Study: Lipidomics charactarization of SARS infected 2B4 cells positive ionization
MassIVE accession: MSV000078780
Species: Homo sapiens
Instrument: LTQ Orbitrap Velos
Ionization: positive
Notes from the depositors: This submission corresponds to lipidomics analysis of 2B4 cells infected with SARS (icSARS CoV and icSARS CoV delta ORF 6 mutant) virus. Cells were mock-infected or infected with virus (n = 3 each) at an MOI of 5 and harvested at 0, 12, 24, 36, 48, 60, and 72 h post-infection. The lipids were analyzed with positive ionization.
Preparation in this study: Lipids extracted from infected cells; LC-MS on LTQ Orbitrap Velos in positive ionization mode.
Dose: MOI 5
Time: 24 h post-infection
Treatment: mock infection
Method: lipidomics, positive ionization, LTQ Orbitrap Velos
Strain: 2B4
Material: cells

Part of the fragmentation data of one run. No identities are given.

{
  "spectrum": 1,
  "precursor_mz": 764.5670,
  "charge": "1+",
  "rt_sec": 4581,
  "data": [[623.562, 100], [184.055, 51], [378.230, 50], [387.398, 24], [705.558, 21], [521.472, 21], [746.459, 21], [747.791, 21], [579.658, 19], [721.691, 18], [493.460, 16], [185.040, 12], [519.627, 12], [624.542, 11], [186.020, 10], [747.174, 9], [507.400, 9], [404.224, 8], [605.486, 8], [477.421, 8], [748.567, 7], [526.398, 7], [397.429, 6], [615.483, 6], [730.902, 6], [728.482, 6], [609.501, 6], [479.400, 5]]
}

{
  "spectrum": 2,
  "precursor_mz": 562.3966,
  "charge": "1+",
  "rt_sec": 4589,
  "data": [[544.543, 100], [545.454, 26], [299.281, 13], [279.256, 12], [475.167, 11], [552.428, 10], [316.169, 9], [393.418, 8], [283.088, 8], [249.289, 8], [282.032, 7], [149.047, 7], [502.739, 6], [446.473, 6], [247.286, 6], [414.098, 6], [236.084, 6], [341.420, 6], [520.706, 5], [284.248, 5], [516.836, 5], [509.518, 5], [434.298, 5], [526.650, 5], [521.309, 4], [157.035, 4], [277.294, 4], [554.016, 4]]
}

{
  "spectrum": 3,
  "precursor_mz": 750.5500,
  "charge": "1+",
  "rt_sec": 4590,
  "data": [[364.237, 100], [390.281, 61], [392.344, 37], [387.273, 36], [732.599, 31], [361.319, 18], [609.573, 10], [359.365, 7], [365.310, 6], [707.568, 4], [184.121, 3], [386.319, 3], [366.296, 3], [266.298, 2], [507.611, 2]]
}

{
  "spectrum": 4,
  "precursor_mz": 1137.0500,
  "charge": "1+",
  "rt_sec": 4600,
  "data": [[863.853, 100], [862.894, 44], [835.932, 28], [834.897, 16], [861.994, 11], [833.891, 3], [864.876, 3]]
}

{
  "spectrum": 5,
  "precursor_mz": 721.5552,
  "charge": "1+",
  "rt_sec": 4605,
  "data": [[184.038, 100], [595.400, 84], [704.601, 54], [661.562, 52], [606.534, 45], [185.049, 32], [597.520, 26], [703.602, 15], [660.875, 14], [469.313, 11], [665.458, 9], [620.341, 8], [678.543, 8], [580.933, 8], [574.432, 5], [675.799, 5], [341.405, 5], [316.919, 5], [538.718, 5], [503.586, 4], [492.271, 4], [581.599, 4], [662.757, 4], [679.509, 4], [291.124, 3], [518.495, 3], [578.403, 3], [371.039, 3]]
}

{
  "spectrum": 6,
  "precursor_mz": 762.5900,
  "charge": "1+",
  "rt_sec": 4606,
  "data": [[184.021, 100], [185.066, 22], [577.626, 18], [186.119, 8], [378.375, 5], [745.853, 5], [621.488, 4], [744.784, 3], [294.354, 2]]
}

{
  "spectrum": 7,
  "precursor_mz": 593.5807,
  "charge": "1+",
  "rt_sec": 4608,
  "data": [[585.144, 100], [337.338, 40], [576.541, 33], [459.307, 27], [309.360, 26], [575.517, 23], [251.179, 17], [267.287, 14], [281.231, 12], [251.798, 12], [113.152, 10], [155.140, 10], [467.346, 10], [400.420, 9], [297.287, 9], [537.449, 8], [197.116, 8], [127.143, 8], [211.227, 8], [564.426, 7], [151.174, 7], [565.297, 7], [539.522, 7], [450.272, 7], [534.253, 6], [413.163, 6], [306.743, 5], [240.171, 5]]
}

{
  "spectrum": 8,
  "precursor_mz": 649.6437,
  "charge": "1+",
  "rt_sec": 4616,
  "data": [[375.450, 100], [393.397, 84], [631.709, 74], [632.772, 52], [239.258, 50], [169.107, 49], [297.299, 47], [183.225, 46], [253.254, 30], [197.242, 28], [155.163, 26], [141.124, 25], [225.237, 22], [127.153, 18], [394.482, 12], [593.474, 11], [633.952, 10], [336.820, 10], [339.390, 9], [483.556, 9], [536.799, 7], [163.175, 7], [384.422, 7], [305.371, 7], [365.357, 6], [151.186, 6], [619.697, 6], [367.259, 6]]
}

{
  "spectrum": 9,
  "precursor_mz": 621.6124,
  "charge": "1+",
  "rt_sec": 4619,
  "data": [[309.268, 100], [183.207, 76], [197.223, 63], [325.319, 63], [225.263, 62], [211.240, 51], [565.489, 51], [603.707, 40], [604.641, 37], [347.379, 36], [127.123, 32], [527.479, 32], [605.392, 30], [353.352, 26], [585.607, 25], [511.529, 23], [297.255, 23], [141.099, 22], [310.078, 21], [113.151, 19], [520.677, 19], [433.461, 19], [365.379, 18], [323.396, 16], [151.106, 16], [375.423, 15], [179.023, 15], [338.701, 15]]
}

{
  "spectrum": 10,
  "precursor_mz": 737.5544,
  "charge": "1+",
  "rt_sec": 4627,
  "data": [[263.267, 100], [663.522, 40], [613.589, 29], [719.709, 28], [184.075, 21], [494.597, 16], [625.459, 13], [591.838, 12], [608.542, 10], [601.543, 10], [468.214, 9], [617.699, 7], [491.458, 7], [611.336, 7], [350.335, 7], [641.590, 7], [186.105, 7], [596.866, 6], [650.388, 6], [245.154, 6], [187.124, 6], [720.596, 6], [680.003, 5], [614.711, 5], [702.290, 5], [450.147, 5], [379.254, 5], [437.491, 4]]
}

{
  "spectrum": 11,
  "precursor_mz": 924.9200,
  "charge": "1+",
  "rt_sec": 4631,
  "data": [[907.887, 100], [579.541, 95], [577.494, 66], [605.706, 37], [625.516, 29], [664.609, 29], [580.514, 21], [665.507, 21], [651.648, 18], [298.953, 17], [302.872, 14], [626.622, 14], [623.576, 14], [575.409, 11], [313.138, 11], [555.496, 10], [252.025, 10], [597.591, 10], [782.316, 10], [627.574, 9], [839.455, 9], [805.223, 9], [669.795, 8], [297.195, 8], [595.696, 8], [215.255, 8], [639.424, 7], [311.238, 7]]
}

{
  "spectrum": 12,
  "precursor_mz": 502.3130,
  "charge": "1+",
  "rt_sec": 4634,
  "data": [[485.384, 100], [484.259, 12], [361.362, 11], [264.266, 6], [493.753, 5]]
}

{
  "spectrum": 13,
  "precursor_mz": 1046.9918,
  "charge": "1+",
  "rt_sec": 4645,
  "data": [[661.650, 100], [689.680, 67], [633.600, 57], [747.853, 50], [663.614, 39], [717.689, 38], [773.856, 20], [745.723, 17], [1030.094, 15], [719.694, 10], [691.789, 8], [635.660, 6], [605.613, 5], [775.839, 4], [801.850, 2], [718.717, 2]]
}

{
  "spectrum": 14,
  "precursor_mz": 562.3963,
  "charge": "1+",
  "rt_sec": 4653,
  "data": [[544.437, 100], [545.405, 54], [333.835, 14], [280.275, 14], [235.175, 13], [279.332, 12], [324.259, 12], [419.287, 12], [350.677, 11], [439.361, 11], [282.128, 11], [277.278, 10], [475.380, 9], [502.426, 9], [384.119, 9], [418.384, 9], [506.219, 8], [349.413, 8], [436.977, 8], [355.320, 7], [421.470, 7], [192.200, 7], [542.526, 7], [476.370, 6], [426.662, 6], [203.164, 6], [456.290, 6], [223.249, 5]]
}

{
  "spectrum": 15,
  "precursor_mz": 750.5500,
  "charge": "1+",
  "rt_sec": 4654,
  "data": [[364.257, 100], [390.287, 95], [387.277, 54], [732.610, 49], [392.394, 32], [361.282, 17], [609.679, 15], [359.330, 11], [707.665, 10], [365.303, 9], [184.075, 5], [626.722, 4], [185.049, 2]]
}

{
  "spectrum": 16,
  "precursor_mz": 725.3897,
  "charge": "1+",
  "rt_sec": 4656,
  "data": [[666.614, 100], [364.259, 88], [365.274, 78], [351.406, 66], [708.547, 39], [362.298, 24], [707.768, 24], [361.308, 24], [333.381, 18], [682.630, 13], [601.636, 12], [627.586, 9], [339.991, 9], [667.306, 8], [717.320, 6], [542.511, 4], [681.698, 4], [706.432, 4], [352.196, 3], [266.334, 3], [600.710, 3], [642.374, 3], [454.653, 3], [651.588, 3], [420.436, 3], [605.666, 2], [270.301, 2], [455.408, 2]]
}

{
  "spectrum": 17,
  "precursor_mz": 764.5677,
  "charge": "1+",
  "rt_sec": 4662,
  "data": [[623.547, 100], [183.996, 25], [746.660, 20], [378.251, 16], [493.436, 13], [521.614, 11], [387.239, 9], [579.642, 9], [705.546, 9], [609.607, 7], [185.074, 6], [747.505, 6], [519.556, 5], [186.216, 5], [638.551, 4], [704.372, 4], [406.400, 4], [491.522, 4], [584.776, 3], [467.537, 3], [729.166, 3], [722.587, 3], [390.473, 3], [465.399, 3], [550.497, 3], [307.214, 3], [677.152, 2], [533.529, 2]]
}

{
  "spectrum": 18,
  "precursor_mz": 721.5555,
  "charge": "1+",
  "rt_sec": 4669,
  "data": [[184.053, 100], [595.363, 97], [606.460, 57], [704.451, 56], [661.530, 43], [597.441, 31], [580.615, 16], [623.745, 13], [185.132, 13], [705.509, 9], [703.479, 8], [469.379, 7], [596.378, 6], [685.812, 6], [465.421, 6], [585.558, 6], [686.739, 6], [605.424, 5], [187.071, 4], [712.552, 4], [581.424, 4], [673.911, 3], [482.430, 3], [251.232, 3], [343.152, 3], [592.539, 3], [635.291, 3], [441.537, 3]]
}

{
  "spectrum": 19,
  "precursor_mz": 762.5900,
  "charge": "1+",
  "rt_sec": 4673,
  "data": [[184.008, 100], [184.976, 23], [577.607, 15], [186.094, 10], [378.387, 4], [621.620, 4], [719.266, 3]]
}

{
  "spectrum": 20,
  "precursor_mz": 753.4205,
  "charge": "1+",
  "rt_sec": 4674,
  "data": [[392.268, 100], [393.296, 93], [379.466, 64], [735.630, 50], [361.426, 36], [362.339, 30], [736.522, 24], [612.583, 19], [710.702, 12], [365.304, 10], [364.434, 9], [629.678, 8], [694.463, 8], [340.064, 7], [390.416, 6], [389.400, 4], [599.618, 4], [628.609, 3], [681.513, 3], [734.786, 3], [394.941, 3], [366.387, 3], [535.353, 3], [363.665, 2], [570.597, 2], [655.584, 2], [415.251, 2], [709.575, 2]]
}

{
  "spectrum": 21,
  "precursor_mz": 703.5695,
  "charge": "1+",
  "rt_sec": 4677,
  "data": [[184.020, 100], [685.688, 15], [364.272, 14], [365.389, 10], [695.175, 3], [605.564, 2], [184.883, 2], [391.374, 2]]
}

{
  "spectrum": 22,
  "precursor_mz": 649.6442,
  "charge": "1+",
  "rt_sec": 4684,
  "data": [[631.613, 100], [632.640, 89], [365.361, 59], [325.342, 55], [593.411, 42], [347.378, 33], [197.219, 31], [309.385, 30], [267.282, 29], [253.197, 26], [169.120, 22], [141.156, 22], [337.291, 19], [211.077, 18], [155.098, 17], [297.266, 15], [239.168, 15], [619.746, 14], [265.211, 13], [366.362, 12], [589.354, 11], [285.347, 10], [384.314, 10], [284.294, 9], [591.049, 9], [268.230, 9], [257.273, 9], [563.918, 8]]
}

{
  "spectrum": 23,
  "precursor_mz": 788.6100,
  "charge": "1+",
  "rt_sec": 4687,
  "data": [[184.036, 100], [603.642, 13], [729.522, 9], [647.611, 7], [745.540, 6], [771.673, 4]]
}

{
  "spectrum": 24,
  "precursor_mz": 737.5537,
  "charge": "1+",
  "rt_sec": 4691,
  "data": [[663.548, 100], [613.746, 50], [591.915, 46], [719.691, 44], [583.519, 40], [471.187, 38], [625.620, 38], [351.322, 35], [473.413, 24], [601.545, 22], [415.424, 21], [567.620, 20], [379.316, 19], [563.462, 19], [347.185, 18], [602.571, 18], [290.149, 17], [186.154, 17], [652.588, 15], [700.381, 14], [720.543, 14], [520.503, 14], [401.389, 14], [677.585, 13], [418.851, 12], [430.195, 12], [622.485, 12], [648.479, 12]]
}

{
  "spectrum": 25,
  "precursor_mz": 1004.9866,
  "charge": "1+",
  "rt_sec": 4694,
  "data": [[619.645, 100], [987.717, 78], [591.704, 77], [675.921, 64], [731.703, 64], [637.260, 56], [705.778, 54], [986.908, 51], [659.704, 50], [680.594, 49], [826.954, 44], [920.387, 41], [883.728, 41], [919.752, 37], [595.601, 36], [263.271, 34], [959.046, 33], [718.012, 31], [593.661, 28], [691.696, 25], [605.699, 25], [970.029, 24], [961.076, 22], [868.835, 20], [737.870, 19], [633.286, 18], [906.980, 17], [644.703, 17]]
}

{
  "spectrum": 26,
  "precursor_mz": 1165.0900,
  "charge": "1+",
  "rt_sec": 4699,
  "data": [[891.998, 100], [863.891, 64], [862.885, 45], [890.993, 41], [889.957, 12], [861.924, 6], [1080.138, 4], [892.657, 2], [1130.520, 2], [1147.032, 2]]
}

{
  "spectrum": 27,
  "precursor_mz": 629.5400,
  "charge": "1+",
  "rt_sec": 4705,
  "data": [[341.275, 100], [342.293, 42], [345.289, 33], [343.325, 22], [271.247, 12], [289.210, 9], [203.214, 7], [611.539, 5], [145.140, 5], [173.069, 5], [267.250, 4], [555.695, 4], [201.244, 3], [327.260, 3], [215.136, 3], [189.198, 3], [346.415, 3], [269.209, 3], [175.226, 3], [264.286, 3], [612.741, 2], [205.194, 2], [249.307, 2], [177.139, 2], [270.319, 2]]
}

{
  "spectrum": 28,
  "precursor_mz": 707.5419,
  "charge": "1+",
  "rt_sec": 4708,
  "data": [[184.025, 100], [185.006, 15], [592.492, 11], [186.007, 9], [689.745, 8], [581.586, 8], [583.535, 6], [580.472, 5], [672.914, 5], [650.465, 5], [690.473, 4], [609.763, 4], [351.436, 4], [440.690, 3], [441.413, 3], [646.430, 3], [622.691, 3], [257.067, 3], [636.429, 3], [561.487, 2], [522.364, 2], [319.383, 2], [541.612, 2], [621.652, 2], [455.268, 2]]
}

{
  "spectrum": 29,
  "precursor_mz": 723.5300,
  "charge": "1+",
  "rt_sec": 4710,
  "data": [[599.594, 100], [664.512, 24], [364.348, 23], [597.459, 15], [625.549, 13], [365.297, 9], [706.451, 9], [681.548, 8], [705.514, 7], [577.537, 7], [663.475, 5], [607.646, 5], [685.634, 4], [680.747, 4], [600.926, 4], [485.446, 3], [636.620, 3], [689.774, 3], [359.835, 3], [500.710, 3], [373.395, 2], [692.337, 2], [589.520, 2], [335.263, 2], [707.381, 2], [441.242, 2]]
}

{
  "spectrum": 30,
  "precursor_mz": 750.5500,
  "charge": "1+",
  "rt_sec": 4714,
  "data": [[364.252, 100], [390.364, 88], [387.365, 52], [732.605, 49], [392.283, 38], [361.291, 25], [626.671, 10], [365.310, 8], [609.570, 8], [707.565, 7], [184.063, 5], [366.280, 4], [385.332, 3], [386.220, 3], [507.544, 2], [266.272, 2], [292.247, 2], [494.248, 2], [465.545, 2]]
}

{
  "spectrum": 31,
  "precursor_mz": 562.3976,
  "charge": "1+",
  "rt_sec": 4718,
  "data": [[544.650, 100], [545.531, 76], [527.343, 35], [502.545, 22], [255.268, 21], [464.419, 19], [445.420, 18], [356.334, 18], [515.574, 17], [506.197, 15], [265.173, 14], [526.581, 14], [546.339, 13], [307.667, 10], [262.014, 10], [472.443, 10], [245.241, 9], [283.237, 8], [312.298, 8], [443.388, 8], [416.720, 8], [288.233, 7], [147.105, 7], [427.272, 7], [540.597, 6], [475.502, 6], [534.570, 5], [489.506, 5]]
}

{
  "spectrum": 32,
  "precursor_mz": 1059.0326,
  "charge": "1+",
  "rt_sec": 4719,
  "data": [[1046.753, 100], [1041.948, 49], [1040.763, 46], [927.805, 22], [694.351, 14], [838.433, 13], [723.025, 12], [1024.119, 12], [785.904, 11], [673.842, 11], [878.617, 11], [707.860, 11], [960.105, 11], [1005.088, 9], [802.864, 9], [941.788, 9], [355.170, 9], [815.848, 8], [794.614, 8], [334.223, 8], [731.106, 7], [792.573, 7], [999.230, 7], [935.529, 6], [995.623, 6], [933.806, 5], [648.818, 4], [795.882, 4]]
}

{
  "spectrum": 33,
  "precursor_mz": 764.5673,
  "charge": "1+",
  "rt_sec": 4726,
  "data": [[623.521, 100], [705.586, 26], [184.003, 24], [746.692, 24], [378.320, 22], [579.588, 19], [720.766, 13], [521.526, 12], [493.591, 11], [748.568, 7], [624.498, 7], [640.609, 7], [429.167, 7], [404.457, 6], [547.771, 6], [721.658, 5], [663.586, 4], [540.314, 4], [475.653, 4], [527.253, 4], [729.536, 4], [507.709, 4], [395.483, 3], [745.638, 3], [646.356, 3], [666.474, 3], [538.389, 3], [361.341, 3]]
}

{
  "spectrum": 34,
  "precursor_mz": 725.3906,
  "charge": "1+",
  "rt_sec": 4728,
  "data": [[666.547, 100], [364.261, 72], [365.253, 61], [351.418, 49], [708.410, 32], [361.383, 26], [707.499, 26], [362.351, 20], [601.632, 10], [682.677, 10], [340.004, 10], [627.709, 8], [602.669, 4], [579.584, 4], [590.857, 4], [269.312, 3], [717.670, 3], [665.440, 3], [539.380, 3], [521.627, 2], [366.089, 2], [461.308, 2], [605.643, 2], [519.277, 2], [386.767, 2], [667.716, 2]]
}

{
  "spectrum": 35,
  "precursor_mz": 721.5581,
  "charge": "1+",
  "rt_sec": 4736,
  "data": [[184.064, 100], [595.458, 97], [606.441, 97], [661.575, 54], [704.515, 47], [597.605, 45], [703.660, 18], [185.079, 16], [580.758, 13], [623.590, 9], [596.454, 7], [575.696, 6], [620.204, 4], [275.171, 3], [507.296, 3], [604.846, 3], [662.957, 3], [469.517, 3], [622.656, 3], [569.268, 3], [381.148, 3], [611.805, 3], [705.383, 3], [477.496, 3], [675.751, 2], [352.348, 2], [244.068, 2], [231.067, 2]]
}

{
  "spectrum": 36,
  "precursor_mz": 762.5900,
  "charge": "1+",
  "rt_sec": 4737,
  "data": [[184.031, 100], [185.003, 24], [577.629, 14], [186.088, 6], [621.722, 6], [378.352, 3], [719.616, 3], [744.968, 2], [745.586, 2], [385.346, 2], [498.390, 2]]
}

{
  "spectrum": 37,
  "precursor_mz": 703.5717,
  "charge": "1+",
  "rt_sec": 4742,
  "data": [[183.998, 100], [685.628, 16], [364.303, 13], [365.205, 10], [340.339, 4], [339.287, 3], [695.043, 3], [605.622, 2], [686.489, 2]]
}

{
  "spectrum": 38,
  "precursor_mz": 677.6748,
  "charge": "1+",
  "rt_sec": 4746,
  "data": [[621.537, 100], [659.617, 97], [393.403, 83], [375.459, 70], [617.432, 60], [660.424, 54], [325.300, 52], [337.369, 39], [211.239, 33], [661.441, 31], [169.116, 27], [281.258, 25], [184.042, 21], [225.191, 19], [183.222, 14], [309.312, 13], [197.183, 13], [294.761, 12], [319.269, 11], [647.953, 10], [263.271, 10], [333.288, 10], [285.279, 8], [217.013, 7], [449.449, 6], [618.451, 6], [394.155, 5], [221.224, 5]]
}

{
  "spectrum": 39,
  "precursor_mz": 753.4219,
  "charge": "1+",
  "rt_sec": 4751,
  "data": [[392.266, 100], [393.294, 88], [379.396, 58], [361.307, 49], [735.664, 41], [362.335, 24], [736.517, 19], [365.304, 13], [364.247, 12], [612.580, 10], [734.846, 10], [390.390, 9], [339.986, 7], [710.610, 6], [389.306, 6], [391.454, 6], [483.011, 4], [399.483, 4], [279.337, 3], [709.682, 3], [694.595, 3], [497.580, 3], [633.582, 3], [655.540, 2], [388.285, 2]]
}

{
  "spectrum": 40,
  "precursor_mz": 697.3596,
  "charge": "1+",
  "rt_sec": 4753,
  "data": [[323.379, 100], [679.807, 76], [680.485, 75], [340.098, 40], [305.341, 22], [311.276, 20], [678.901, 19], [573.637, 19], [599.554, 19], [258.252, 10], [641.360, 9], [661.760, 9], [688.707, 7], [452.493, 7], [340.776, 6], [636.919, 6], [643.568, 6], [585.450, 6], [364.380, 6], [374.388, 6], [662.683, 5], [324.279, 5], [638.704, 5], [226.274, 5], [475.261, 5], [564.631, 4], [622.100, 4], [309.299, 4]]
}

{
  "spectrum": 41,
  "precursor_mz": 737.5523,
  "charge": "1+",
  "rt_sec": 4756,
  "data": [[263.303, 100], [663.678, 59], [719.547, 35], [601.514, 25], [720.577, 25], [613.840, 16], [517.351, 15], [681.369, 15], [245.230, 14], [650.617, 13], [520.119, 13], [639.182, 12], [525.261, 11], [475.323, 10], [604.169, 10], [387.083, 10], [591.854, 10], [509.443, 10], [259.192, 10], [175.101, 9], [611.876, 9], [401.311, 9], [677.695, 9], [321.331, 9], [494.456, 8], [447.340, 8], [664.858, 8], [648.803, 8]]
}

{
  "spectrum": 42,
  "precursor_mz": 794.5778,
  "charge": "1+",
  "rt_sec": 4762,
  "data": [[653.554, 100], [523.469, 59], [184.022, 54], [735.636, 33], [521.461, 32], [549.564, 25], [495.455, 24], [777.725, 10], [551.532, 8], [776.486, 8], [537.531, 7], [535.473, 7], [459.225, 6], [614.678, 4], [509.562, 4], [577.514, 3], [736.632, 3], [611.543, 3], [463.312, 3], [186.085, 3], [609.640, 3], [507.411, 3], [185.085, 2], [605.683, 2], [493.460, 2], [663.197, 2]]
}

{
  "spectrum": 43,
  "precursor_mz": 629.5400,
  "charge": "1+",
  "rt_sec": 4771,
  "data": [[341.289, 100], [342.294, 28], [345.258, 23], [343.360, 18], [271.277, 11], [289.285, 6], [267.263, 6], [555.627, 4], [264.305, 4], [611.930, 4], [163.178, 4], [175.134, 3], [173.221, 3], [270.183, 3], [327.288, 2], [269.264, 2], [346.273, 2], [612.576, 2], [187.181, 2], [161.067, 2]]
}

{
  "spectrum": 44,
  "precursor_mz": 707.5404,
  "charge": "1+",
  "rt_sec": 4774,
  "data": [[184.016, 100], [185.133, 14], [592.458, 8], [689.286, 7], [186.093, 6], [581.278, 5], [672.317, 4], [583.625, 4], [647.539, 4], [620.830, 3], [607.579, 2], [602.415, 2], [591.722, 2], [651.595, 2], [584.679, 2], [580.624, 2], [370.147, 2]]
}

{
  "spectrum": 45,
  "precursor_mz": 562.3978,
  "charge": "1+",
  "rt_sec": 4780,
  "data": [[544.559, 100], [545.253, 36], [506.234, 29], [502.174, 27], [503.055, 19], [246.300, 19], [265.178, 18], [517.452, 17], [475.304, 17], [377.868, 16], [283.257, 16], [529.449, 15], [461.298, 14], [394.207, 13], [370.674, 12], [492.767, 11], [353.093, 10], [279.262, 10], [535.147, 10], [288.255, 10], [195.226, 10], [491.564, 9], [347.186, 9], [257.279, 9], [521.101, 9], [305.270, 8], [238.296, 8], [330.099, 8]]
}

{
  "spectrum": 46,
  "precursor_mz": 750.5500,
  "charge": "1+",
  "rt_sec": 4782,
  "data": [[364.241, 100], [390.288, 77], [387.328, 48], [732.641, 39], [392.347, 35], [361.239, 16], [609.568, 8], [365.264, 8], [707.557, 7], [626.602, 7], [359.321, 6], [607.444, 5], [386.312, 5], [366.308, 4], [627.762, 3], [691.271, 3], [624.752, 3], [689.506, 3], [260.756, 2], [285.307, 2], [663.601, 2], [185.107, 2], [266.323, 2]]
}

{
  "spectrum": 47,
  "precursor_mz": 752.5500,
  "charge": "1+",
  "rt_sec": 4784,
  "data": [[392.304, 100], [361.272, 27], [364.267, 19], [734.689, 17], [389.382, 9], [611.557, 5], [709.619, 4], [390.279, 4]]
}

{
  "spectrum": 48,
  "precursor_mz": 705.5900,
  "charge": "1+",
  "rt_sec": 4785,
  "data": [[184.040, 100], [579.511, 27], [687.679, 16], [184.802, 4], [688.544, 4], [453.291, 3], [463.400, 2]]
}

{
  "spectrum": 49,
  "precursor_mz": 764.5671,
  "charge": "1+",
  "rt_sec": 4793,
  "data": [[623.567, 100], [705.619, 56], [378.356, 28], [184.075, 26], [746.666, 20], [519.540, 15], [721.564, 15], [747.774, 14], [521.465, 13], [493.537, 13], [186.171, 12], [609.793, 12], [579.646, 10], [718.722, 10], [185.030, 10], [497.172, 8], [506.433, 7], [465.348, 6], [604.526, 6], [568.127, 6], [578.685, 6], [314.262, 6], [467.521, 6], [478.444, 5], [491.547, 5], [669.286, 5], [734.621, 5], [387.469, 4]]
}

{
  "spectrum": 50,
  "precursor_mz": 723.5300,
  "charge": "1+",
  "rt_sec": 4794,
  "data": [[599.583, 100], [664.542, 23], [365.316, 14], [706.614, 13], [705.668, 12], [577.668, 11], [364.300, 10], [597.433, 8], [360.372, 7], [608.610, 6], [663.519, 6], [261.753, 5], [359.288, 4], [600.464, 4], [356.845, 4], [624.479, 4], [501.975, 4], [691.615, 3], [467.277, 3], [508.497, 3], [655.973, 3], [470.112, 3], [249.257, 3], [411.354, 3], [681.498, 3], [353.179, 3], [607.720, 2], [502.945, 2]]
}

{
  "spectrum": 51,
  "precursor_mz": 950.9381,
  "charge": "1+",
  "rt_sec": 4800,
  "data": [[933.752, 100], [605.646, 66], [651.631, 27], [691.662, 20], [679.712, 13], [690.579, 13], [865.659, 10], [934.651, 9], [907.743, 8], [623.687, 8], [603.758, 8], [697.603, 7], [631.714, 7], [619.787, 7], [866.620, 6], [291.343, 6], [339.218, 6], [705.687, 6], [645.760, 5], [649.631, 5], [579.762, 5], [622.515, 5], [371.080, 5], [621.702, 4], [920.288, 4], [868.868, 4], [572.851, 4], [767.676, 4]]
}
